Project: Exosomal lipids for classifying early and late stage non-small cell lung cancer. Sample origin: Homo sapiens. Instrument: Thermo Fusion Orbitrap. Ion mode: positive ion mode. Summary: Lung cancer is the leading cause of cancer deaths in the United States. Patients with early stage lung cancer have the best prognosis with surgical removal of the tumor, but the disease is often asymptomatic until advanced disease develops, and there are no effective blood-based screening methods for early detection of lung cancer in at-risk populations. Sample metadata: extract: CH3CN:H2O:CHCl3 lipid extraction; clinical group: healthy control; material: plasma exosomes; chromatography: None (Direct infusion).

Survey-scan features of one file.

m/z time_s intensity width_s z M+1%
529.399 53 6.9e5 291 - -
860.770 53 6.8e5 291 1 63
901.725 53 6.5e5 291 1 55
851.710 53 5.7e5 291 1 60
948.801 53 5.3e5 32 1 66
804.551 53 4.8e5 291 - -
813.684 53 4.8e5 291 - -
930.848 53 4.7e5 22 - -
279.093 53 4.5e5 296 - -
946.786 53 4.3e5 124 1 57
842.723 53 4.3e5 86 - -
829.799 53 4.1e5 291 - -
445.120 53 3.8e5 291 - -
796.739 53 3.8e5 291 - -
950.817 53 3.7e5 54 1 67
792.708 53 3.6e5 291 - -
932.863 53 3.4e5 27 - -
836.770 53 3.4e5 291 - -
832.583 53 3.3e5 156 - -
918.754 53 3.2e5 291 - -
685.436 53 3.2e5 291 1 48
903.833 53 3.0e5 32 - -
892.739 53 2.9e5 118 - -
775.595 53 2.8e5 156 - -
565.567 53 2.8e5 38 - -
502.348 53 2.6e5 27 - -
787.669 53 2.6e5 291 1 45
897.731 53 2.4e5 65 - -
695.574 53 2.4e5 285 1 55
1194.818 53 2.3e5 145 1 73
619.743 53 2.3e5 70 - -
825.694 53 2.1e5 280 1 59
537.535 53 2.1e5 33 - -
1526.390 53 2.0e5 22 - -
849.694 53 2.0e5 280 - -
925.725 53 1.9e5 269 1 86
714.618 53 1.6e5 81 - -
910.787 53 1.6e5 33 - -
639.575 53 1.3e5 183 - -
820.739 58 1.8e6 291 1 51
